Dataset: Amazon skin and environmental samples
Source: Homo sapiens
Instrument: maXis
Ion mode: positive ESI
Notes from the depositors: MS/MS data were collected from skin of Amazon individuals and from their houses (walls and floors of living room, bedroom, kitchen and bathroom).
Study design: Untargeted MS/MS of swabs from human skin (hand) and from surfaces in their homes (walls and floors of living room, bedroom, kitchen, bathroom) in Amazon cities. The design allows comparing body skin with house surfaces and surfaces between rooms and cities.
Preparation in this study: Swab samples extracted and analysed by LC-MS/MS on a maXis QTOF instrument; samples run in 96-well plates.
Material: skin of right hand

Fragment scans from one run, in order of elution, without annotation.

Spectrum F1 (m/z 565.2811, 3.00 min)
mz: [91.058, 133.089, 169.045, 186.141, 193.125, 194.068, 220.068, 224.133, 229.161, 235.015, 239.092, 265.103, 265.148, 269.135, 271.967, 296.061, 307.106, 323.051, 339.180, 340.122, 360.205, 383.958, 386.471, 397.999, 408.153, 436.860, 437.271, 438.166, 461.084, 490.054, 498.487, 510.512, 542.263, 546.182, 562.343, 565.281]
intensity: [2.98, 4.59, 2.75, 2.75, 2.79, 2.84, 3.27, 3.12, 3.08, 2.65, 3.17, 3.12, 3.27, 2.89, 2.70, 2.75, 4.31, 3.03, 2.89, 3.31, 3.64, 2.70, 2.79, 2.93, 3.08, 3.88, 2.70, 3.45, 2.79, 4.31, 3.50, 2.93, 3.17, 2.70, 3.08, 100.00]

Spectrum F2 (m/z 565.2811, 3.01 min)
mz: [87.066, 121.102, 133.086, 155.058, 177.111, 191.069, 223.142, 233.121, 237.095, 283.168, 295.169, 297.212, 303.125, 306.882, 350.108, 351.222, 358.223, 363.222, 371.107, 383.156, 387.148, 415.200, 426.123, 426.238, 452.234, 457.194, 490.463, 493.815, 519.490, 526.501, 545.979, 547.340, 548.345, 562.334, 563.244, 565.283]
intensity: [2.97, 3.23, 3.66, 2.84, 2.57, 2.44, 2.35, 2.79, 2.70, 2.35, 2.66, 2.79, 2.66, 2.31, 2.66, 2.88, 2.49, 3.23, 2.62, 2.92, 2.75, 2.44, 2.44, 2.97, 3.01, 2.49, 2.88, 2.97, 3.23, 2.70, 2.84, 2.49, 2.31, 2.35, 2.31, 100.00]

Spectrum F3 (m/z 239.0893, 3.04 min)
mz: [85.104, 95.084, 97.107, 109.098, 111.044, 113.967, 117.067, 120.082, 125.132, 139.075, 141.049, 143.146, 153.101, 155.177, 156.067, 158.083, 159.072, 161.044, 162.029, 169.048, 172.097, 181.082, 182.087, 191.028, 193.097, 194.126, 198.981, 199.953, 199.981, 203.069, 207.025, 209.001, 222.158, 223.061, 230.062, 239.089]
intensity: [3.86, 6.00, 4.50, 3.50, 5.15, 3.00, 3.57, 3.79, 3.93, 5.51, 4.86, 3.86, 5.15, 4.00, 3.07, 4.22, 3.43, 4.57, 4.36, 5.00, 4.93, 4.86, 2.79, 3.65, 3.79, 4.64, 3.29, 2.72, 3.79, 3.79, 3.72, 3.15, 4.07, 3.15, 3.15, 100.00]

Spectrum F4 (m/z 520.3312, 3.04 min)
mz: [87.046, 89.061, 117.089, 133.088, 177.110, 187.125, 188.069, 191.089, 193.054, 195.047, 209.122, 211.148, 220.070, 221.135, 235.119, 238.076, 289.097, 293.171, 307.112, 309.094, 327.072, 328.249, 329.092, 371.035, 397.266, 402.494, 433.948, 451.503, 481.889, 498.492, 499.001, 503.300, 504.312, 507.495, 516.486, 520.330]
intensity: [12.05, 52.78, 11.09, 77.25, 17.40, 10.90, 11.47, 10.90, 12.24, 11.47, 13.57, 10.90, 20.46, 10.33, 14.15, 18.74, 17.40, 10.90, 17.59, 16.44, 10.33, 12.62, 12.24, 10.90, 14.53, 16.06, 11.66, 14.34, 10.52, 18.16, 16.25, 52.39, 16.64, 13.00, 11.66, 100.00]

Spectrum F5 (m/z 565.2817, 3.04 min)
mz: [89.057, 96.059, 130.077, 169.047, 181.048, 192.074, 199.099, 205.082, 229.149, 238.101, 238.131, 251.093, 254.044, 257.050, 263.048, 278.176, 281.175, 297.194, 307.113, 308.109, 320.195, 321.120, 335.194, 359.224, 366.244, 381.741, 392.253, 433.054, 452.095, 476.701, 483.125, 492.237, 503.313, 547.338, 562.230, 565.279]
intensity: [31.15, 35.52, 32.79, 34.42, 35.52, 31.69, 36.62, 34.96, 40.99, 34.96, 33.33, 28.96, 28.96, 29.52, 31.15, 44.80, 32.25, 30.05, 50.29, 34.42, 37.16, 37.70, 38.79, 30.59, 33.89, 35.52, 32.79, 40.43, 31.15, 45.36, 33.89, 29.52, 31.15, 69.92, 38.79, 100.00]

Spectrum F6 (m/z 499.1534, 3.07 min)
mz: [102.054, 151.086, 169.051, 172.059, 172.093, 186.109, 193.049, 220.068, 223.155, 238.080, 239.086, 245.043, 247.086, 249.074, 251.127, 253.198, 254.101, 255.065, 263.068, 268.167, 269.112, 289.144, 290.058, 305.001, 305.103, 305.137, 307.113, 307.851, 308.117, 309.129, 317.072, 319.939, 324.113, 449.120, 469.713, 497.259]
intensity: [7.59, 8.45, 27.93, 8.59, 7.31, 8.31, 6.88, 43.70, 7.17, 23.35, 14.18, 7.31, 7.02, 8.74, 9.89, 10.89, 9.31, 10.60, 7.17, 9.89, 6.88, 8.02, 7.17, 7.45, 7.31, 15.33, 100.00, 7.59, 22.63, 7.17, 8.74, 7.02, 7.45, 9.03, 10.31, 7.88]

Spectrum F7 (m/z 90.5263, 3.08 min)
mz: [79.017, 82.023, 88.024, 88.366]
intensity: [29.00, 29.54, 100.00, 19.17]

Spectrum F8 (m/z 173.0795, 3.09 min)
mz: [87.042, 95.047, 95.088, 108.091, 110.006, 111.046, 114.091, 126.104, 131.932, 137.091, 150.013, 152.057, 153.005, 153.057, 154.056, 154.939, 155.074, 155.106, 162.032, 162.987, 165.060, 168.015, 169.045, 171.038, 173.080]
intensity: [100.00, 36.21, 50.40, 54.32, 48.04, 67.69, 32.28, 71.62, 15.74, 44.08, 19.68, 53.53, 33.08, 52.76, 56.71, 41.72, 51.17, 55.92, 34.64, 44.08, 63.77, 20.46, 37.80, 47.24, 92.10]

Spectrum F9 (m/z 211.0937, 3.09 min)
mz: [97.994, 109.067, 120.085, 122.078, 127.952, 129.939, 138.099, 149.057, 150.871, 150.932, 151.071, 151.152, 165.095, 165.136, 165.205, 169.958, 171.033, 174.138, 180.086, 183.097, 186.980, 187.010, 187.057, 187.127, 191.031, 193.042, 194.065, 194.123, 195.100, 199.066, 211.096]
intensity: [31.81, 39.09, 14.55, 45.46, 32.74, 39.99, 46.36, 33.64, 10.91, 47.27, 21.81, 51.81, 38.18, 41.82, 11.82, 35.45, 20.91, 25.46, 41.82, 29.10, 39.09, 50.93, 55.47, 53.61, 17.27, 31.81, 15.45, 32.74, 39.99, 34.55, 100.00]

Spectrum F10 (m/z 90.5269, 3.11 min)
mz: [79.017, 88.023]
intensity: [58.89, 100.00]

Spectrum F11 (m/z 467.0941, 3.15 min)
mz: [117.048, 129.104, 181.972, 182.971, 209.999, 216.073, 223.095, 228.121, 245.042, 245.106, 246.043, 247.042, 247.094, 251.126, 253.062, 263.050, 279.125, 281.228, 284.183, 293.095, 305.133, 307.122, 317.054, 325.127, 330.171, 332.672, 335.230, 405.106, 406.360, 424.246, 426.993, 433.261, 464.213, 465.144, 465.226, 465.276]
intensity: [4.81, 6.34, 4.81, 7.16, 5.73, 5.52, 5.32, 5.93, 100.00, 5.32, 20.75, 5.32, 6.24, 4.70, 6.13, 15.14, 7.16, 7.06, 5.52, 4.81, 6.34, 4.91, 4.70, 5.73, 7.16, 5.22, 5.32, 7.36, 5.62, 4.91, 6.24, 7.06, 6.24, 5.11, 6.03, 5.52]

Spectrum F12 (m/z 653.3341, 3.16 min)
mz: [107.089, 109.065, 129.099, 131.086, 149.096, 178.077, 179.114, 188.116, 189.126, 194.126, 219.137, 228.145, 231.124, 238.156, 253.047, 305.170, 314.116, 343.164, 351.862, 354.006, 355.178, 419.248, 424.475, 431.254, 459.258, 469.493, 512.094, 539.632, 575.335, 581.877, 592.499, 616.611, 635.378, 644.884, 651.357, 653.333]
intensity: [5.23, 6.12, 7.89, 10.70, 6.12, 6.43, 6.20, 7.72, 5.47, 5.31, 6.20, 5.31, 5.79, 5.55, 5.87, 5.79, 5.71, 5.39, 5.39, 5.79, 5.47, 5.47, 7.16, 5.79, 5.55, 6.20, 5.23, 6.12, 5.95, 5.39, 5.95, 5.71, 6.68, 5.79, 6.03, 100.00]

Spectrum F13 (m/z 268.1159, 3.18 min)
mz: [83.082, 85.104, 86.102, 87.046, 97.103, 99.077, 101.061, 113.960, 156.045, 162.100, 172.096, 173.098, 176.111, 177.131, 186.111, 187.120, 191.014, 194.076, 196.984, 205.196, 209.110, 209.150, 211.098, 227.053, 235.073, 236.059, 249.110, 249.143, 249.749, 250.146, 250.847, 251.156, 253.990, 263.080, 263.106, 268.113]
intensity: [17.29, 39.94, 18.13, 15.01, 9.35, 20.40, 16.15, 11.61, 28.32, 10.48, 44.75, 17.29, 19.82, 15.01, 96.04, 15.30, 11.90, 12.46, 16.15, 19.82, 13.04, 11.90, 16.15, 12.74, 20.12, 17.29, 15.01, 14.45, 9.91, 11.05, 18.70, 25.49, 20.68, 13.88, 15.87, 100.00]

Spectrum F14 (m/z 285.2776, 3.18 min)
mz: [89.058, 93.076, 99.044, 101.062, 111.113, 123.083, 127.155, 131.087, 133.064, 149.130, 150.066, 153.096, 155.107, 163.114, 167.065, 181.058, 182.952, 183.102, 184.018, 185.115, 207.014, 213.105, 223.027, 227.206, 238.159, 239.062, 239.154, 244.070, 245.042, 254.075, 261.038, 263.081, 265.142, 267.172, 275.077, 285.276]
intensity: [31.72, 52.44, 39.32, 33.81, 40.02, 42.76, 38.64, 35.17, 43.47, 37.26, 39.32, 60.03, 39.32, 35.17, 34.49, 35.87, 31.72, 38.64, 35.17, 28.99, 41.38, 33.11, 42.76, 28.99, 37.26, 29.66, 42.08, 41.38, 55.86, 31.05, 29.66, 43.47, 31.72, 58.62, 38.64, 100.00]

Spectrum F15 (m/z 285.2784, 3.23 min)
mz: [109.100, 111.122, 113.130, 121.096, 137.061, 155.068, 159.064, 161.132, 162.072, 167.065, 177.086, 181.045, 183.964, 189.060, 189.164, 202.007, 211.087, 213.157, 226.140, 237.068, 238.137, 240.154, 240.194, 243.059, 243.220, 245.040, 245.180, 247.230, 249.040, 250.045, 255.084, 257.152, 261.043, 263.075, 267.185, 285.277]
intensity: [34.81, 40.74, 28.89, 35.56, 36.30, 26.67, 23.70, 40.74, 39.26, 33.33, 36.30, 39.26, 32.59, 37.78, 28.15, 34.07, 31.11, 54.81, 47.41, 48.89, 33.33, 54.81, 40.74, 40.74, 37.04, 28.89, 39.26, 21.48, 51.11, 39.26, 27.41, 23.70, 48.15, 39.26, 49.63, 100.00]

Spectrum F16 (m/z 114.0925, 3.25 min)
mz: [90.020, 94.005, 96.079, 97.046, 100.940, 114.091]
intensity: [19.62, 12.29, 12.05, 13.48, 10.40, 100.00]

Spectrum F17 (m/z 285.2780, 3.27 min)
mz: [93.067, 95.082, 98.975, 107.087, 121.100, 125.092, 127.083, 137.131, 145.048, 153.126, 166.060, 171.124, 171.174, 179.143, 194.063, 201.183, 202.061, 207.100, 208.074, 210.089, 211.049, 215.194, 226.877, 237.843, 241.116, 243.059, 243.238, 245.065, 245.106, 246.199, 257.095, 259.085, 267.086, 269.142, 281.015, 285.278]
intensity: [50.47, 28.84, 50.47, 53.15, 29.73, 34.25, 51.37, 45.95, 46.87, 37.85, 55.89, 44.16, 40.56, 54.99, 57.67, 49.58, 47.76, 49.58, 48.68, 45.06, 54.05, 62.19, 35.15, 25.24, 66.67, 48.68, 82.02, 40.56, 50.47, 25.24, 30.65, 44.16, 36.94, 38.75, 43.24, 100.00]

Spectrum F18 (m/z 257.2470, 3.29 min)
mz: [85.063, 91.054, 97.067, 97.105, 99.048, 101.060, 103.066, 107.085, 109.102, 117.091, 123.083, 129.070, 143.108, 153.111, 161.016, 173.153, 174.099, 187.070, 188.037, 203.173, 209.116, 211.133, 212.061, 212.082, 216.087, 219.031, 220.086, 229.068, 235.052, 237.034, 238.162, 239.151, 247.030, 257.250]
intensity: [33.52, 27.66, 29.79, 36.18, 27.66, 29.79, 28.74, 31.91, 30.86, 28.20, 28.20, 23.40, 28.74, 27.12, 28.20, 27.66, 24.46, 42.55, 25.00, 25.54, 30.32, 30.32, 27.12, 12.23, 28.20, 31.37, 27.66, 19.68, 31.91, 30.86, 28.74, 35.64, 29.79, 100.00]

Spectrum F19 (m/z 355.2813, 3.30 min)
mz: [91.062, 133.087, 144.991, 157.050, 167.076, 175.029, 182.047, 198.088, 199.183, 209.041, 211.136, 215.097, 227.172, 239.065, 249.112, 249.168, 272.200, 279.115, 286.093, 291.155, 292.069, 295.117, 310.049, 323.193, 325.682, 329.143, 333.099, 335.197, 336.064, 337.107, 337.206, 341.230, 342.108, 348.729, 353.165, 355.281]
intensity: [36.79, 19.81, 21.70, 32.08, 22.64, 37.26, 25.00, 17.92, 34.42, 19.81, 17.46, 25.00, 44.80, 18.87, 20.75, 18.87, 31.59, 17.92, 26.42, 18.87, 20.29, 21.70, 17.92, 20.29, 33.01, 32.08, 30.20, 31.59, 17.46, 28.78, 22.64, 28.30, 32.54, 26.88, 22.64, 100.00]

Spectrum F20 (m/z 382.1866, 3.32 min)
mz: [89.059, 95.049, 95.091, 99.045, 133.087, 139.079, 144.073, 207.085, 223.060, 231.085, 232.123, 235.079, 241.135, 242.093, 254.145, 271.105, 281.228, 284.008, 286.086, 287.089, 295.197, 320.162, 321.184, 324.102, 326.141, 330.157, 347.149, 350.193, 364.207, 365.240, 371.195, 371.705, 372.203, 373.720, 380.681, 382.188]
intensity: [19.49, 19.81, 20.76, 34.18, 43.77, 16.30, 24.60, 16.61, 20.13, 19.17, 22.36, 16.93, 40.58, 17.25, 21.08, 18.85, 16.93, 17.57, 29.08, 16.93, 25.56, 15.65, 17.25, 17.25, 18.21, 17.90, 17.90, 21.08, 20.45, 17.90, 18.53, 20.13, 15.98, 17.25, 24.28, 100.00]

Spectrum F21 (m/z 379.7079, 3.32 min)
mz: [87.047, 89.060, 99.046, 120.085, 133.087, 139.084, 152.104, 161.062, 166.085, 167.065, 177.092, 181.088, 185.120, 195.124, 196.082, 197.110, 203.156, 208.105, 209.078, 219.994, 223.059, 248.143, 273.155, 282.122, 305.157, 323.204, 326.141, 343.179, 344.675, 349.182, 350.171, 356.190, 361.198, 362.192, 370.733, 378.187]
intensity: [62.70, 100.00, 59.33, 50.83, 94.92, 66.94, 51.71, 44.07, 53.37, 49.15, 46.61, 54.25, 51.71, 41.53, 57.62, 53.37, 61.87, 46.61, 55.08, 46.61, 59.33, 55.08, 61.87, 52.54, 44.92, 66.11, 47.46, 50.83, 49.15, 50.00, 50.00, 48.32, 50.83, 50.83, 47.46, 56.79]

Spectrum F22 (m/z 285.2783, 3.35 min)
mz: [85.100, 121.065, 130.084, 133.099, 147.081, 165.123, 171.134, 180.131, 182.165, 183.097, 189.090, 195.180, 207.100, 217.082, 221.048, 221.992, 225.027, 239.149, 240.148, 245.043, 261.046, 262.049, 263.045, 263.074, 263.096, 266.143, 267.081, 267.123, 267.201, 267.243, 268.255, 269.135, 269.184, 269.210, 277.138, 285.278]
intensity: [45.83, 54.98, 36.67, 30.83, 45.83, 32.50, 46.66, 45.83, 64.16, 38.33, 40.84, 29.17, 32.50, 46.66, 32.50, 33.33, 40.84, 49.17, 49.17, 31.67, 39.16, 39.16, 75.83, 76.66, 54.15, 30.83, 54.98, 37.50, 52.49, 46.66, 44.17, 33.33, 46.66, 40.84, 68.31, 100.00]

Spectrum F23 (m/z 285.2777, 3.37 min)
mz: [83.026, 95.051, 95.082, 103.077, 107.085, 111.080, 115.077, 129.052, 135.081, 141.129, 153.134, 156.074, 165.121, 168.985, 173.092, 182.049, 186.994, 187.165, 198.202, 200.066, 209.044, 216.040, 223.101, 239.123, 242.173, 244.020, 245.041, 258.167, 262.045, 263.082, 265.167, 267.162, 267.276, 278.912, 280.185, 285.275]
intensity: [36.35, 35.72, 33.76, 24.67, 27.27, 71.44, 78.56, 32.47, 40.26, 32.47, 46.75, 25.32, 46.75, 24.67, 45.46, 33.76, 29.22, 37.67, 27.93, 35.06, 39.60, 24.67, 34.42, 39.60, 42.85, 28.56, 50.00, 29.22, 33.11, 41.55, 29.86, 43.51, 34.42, 31.81, 43.51, 100.00]

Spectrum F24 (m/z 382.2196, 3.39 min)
mz: [89.060, 112.971, 163.152, 165.019, 166.090, 167.070, 173.135, 175.092, 187.103, 188.105, 189.046, 197.054, 209.050, 210.110, 232.083, 232.132, 233.138, 240.142, 254.149, 257.219, 271.174, 277.092, 285.185, 287.699, 288.134, 289.063, 289.178, 299.113, 321.131, 345.237, 359.156, 361.235, 365.092, 373.209, 380.216, 382.216]
intensity: [81.10, 39.16, 34.28, 37.06, 43.36, 34.28, 37.06, 53.12, 46.14, 55.22, 41.97, 39.87, 70.61, 85.30, 44.75, 41.26, 61.52, 41.97, 39.87, 37.77, 45.46, 37.77, 36.35, 42.65, 43.36, 40.55, 34.96, 34.96, 46.85, 37.06, 39.16, 43.36, 37.77, 100.00, 77.64, 61.52]

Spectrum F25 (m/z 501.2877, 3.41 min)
mz: [83.050, 86.095, 89.059, 123.079, 133.089, 134.090, 146.094, 147.066, 148.119, 151.098, 172.101, 177.115, 186.117, 195.120, 211.098, 223.104, 241.159, 250.148, 261.165, 265.106, 265.161, 272.160, 288.144, 294.172, 317.139, 322.065, 360.212, 417.414, 446.217, 453.761, 457.772, 468.790, 484.250, 487.970, 490.745, 498.748]
intensity: [54.35, 50.00, 89.43, 56.99, 100.00, 50.00, 50.00, 51.74, 50.85, 52.62, 55.23, 54.35, 65.75, 61.40, 54.35, 62.28, 50.85, 55.23, 51.74, 60.52, 63.16, 70.16, 61.40, 56.99, 51.74, 51.74, 52.62, 78.91, 55.23, 50.00, 51.74, 53.47, 60.52, 55.23, 52.62, 50.00]

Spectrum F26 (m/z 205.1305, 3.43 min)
mz: [130.085, 131.035, 149.971, 151.010, 151.083, 154.907, 163.040, 163.937, 164.990, 172.056, 173.947, 176.084, 177.092, 178.122, 183.070, 192.079, 205.133]
intensity: [29.86, 23.39, 34.81, 31.35, 21.40, 19.90, 36.82, 32.35, 17.41, 37.82, 10.94, 69.14, 34.81, 27.37, 12.94, 32.84, 100.00]

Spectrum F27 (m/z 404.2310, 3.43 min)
mz: [80.053, 89.061, 99.046, 102.066, 109.063, 133.030, 133.086, 155.065, 166.083, 175.097, 191.080, 210.117, 217.006, 221.128, 228.121, 232.123, 237.077, 237.123, 245.149, 254.142, 267.143, 270.147, 297.105, 303.118, 311.100, 312.869, 342.115, 343.039, 373.093, 385.088, 385.165, 387.198, 395.226, 395.725, 402.202, 404.230]
intensity: [51.22, 47.92, 48.75, 46.29, 45.46, 41.33, 100.00, 43.80, 46.29, 55.37, 51.22, 62.79, 40.50, 54.54, 46.29, 42.14, 53.71, 54.54, 47.92, 48.75, 42.14, 43.80, 47.92, 48.75, 46.29, 50.39, 52.88, 42.14, 43.80, 56.20, 43.80, 68.60, 95.85, 49.58, 46.29, 47.92]

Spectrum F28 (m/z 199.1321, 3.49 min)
mz: [98.067, 106.067, 109.030, 114.973, 135.122, 137.054, 153.131, 160.091, 165.031, 174.007, 179.033, 183.148, 199.130]
intensity: [25.66, 9.96, 21.46, 9.20, 15.32, 29.13, 26.44, 30.64, 25.66, 21.84, 17.63, 26.05, 100.00]

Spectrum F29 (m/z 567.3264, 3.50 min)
mz: [79.055, 89.060, 90.067, 93.068, 95.050, 117.091, 125.059, 133.086, 137.056, 148.117, 149.096, 158.106, 177.114, 195.105, 210.126, 212.137, 221.137, 229.124, 269.135, 283.171, 287.146, 348.224, 353.725, 359.218, 404.249, 415.246, 425.241, 444.405, 463.244, 463.289, 487.917, 513.332, 523.312, 524.072, 556.814, 564.279]
intensity: [53.00, 46.59, 34.62, 70.97, 92.35, 42.31, 35.05, 75.66, 34.62, 38.47, 48.31, 34.19, 53.00, 45.31, 33.35, 40.17, 53.87, 40.60, 40.60, 35.92, 56.87, 38.03, 34.62, 38.47, 41.47, 41.04, 39.76, 34.62, 34.62, 36.76, 38.03, 34.19, 38.03, 35.49, 51.32, 100.00]

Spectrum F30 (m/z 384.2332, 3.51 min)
mz: [104.080, 107.085, 114.092, 123.117, 133.064, 155.100, 159.062, 160.129, 173.058, 176.080, 181.082, 183.075, 192.074, 193.136, 195.094, 205.082, 206.100, 221.933, 250.060, 271.164, 272.091, 287.055, 294.179, 295.193, 313.207, 325.105, 326.946, 331.238, 335.019, 353.131, 354.167, 367.253, 374.166, 380.227, 382.213, 384.229]
intensity: [13.49, 15.87, 15.87, 14.82, 13.49, 19.31, 16.14, 14.03, 20.10, 13.76, 11.90, 12.17, 13.76, 16.66, 12.70, 13.49, 14.82, 13.76, 14.82, 15.87, 12.96, 17.46, 12.17, 12.43, 12.43, 13.76, 22.22, 12.70, 13.49, 14.03, 13.76, 14.28, 16.93, 20.37, 16.14, 100.00]
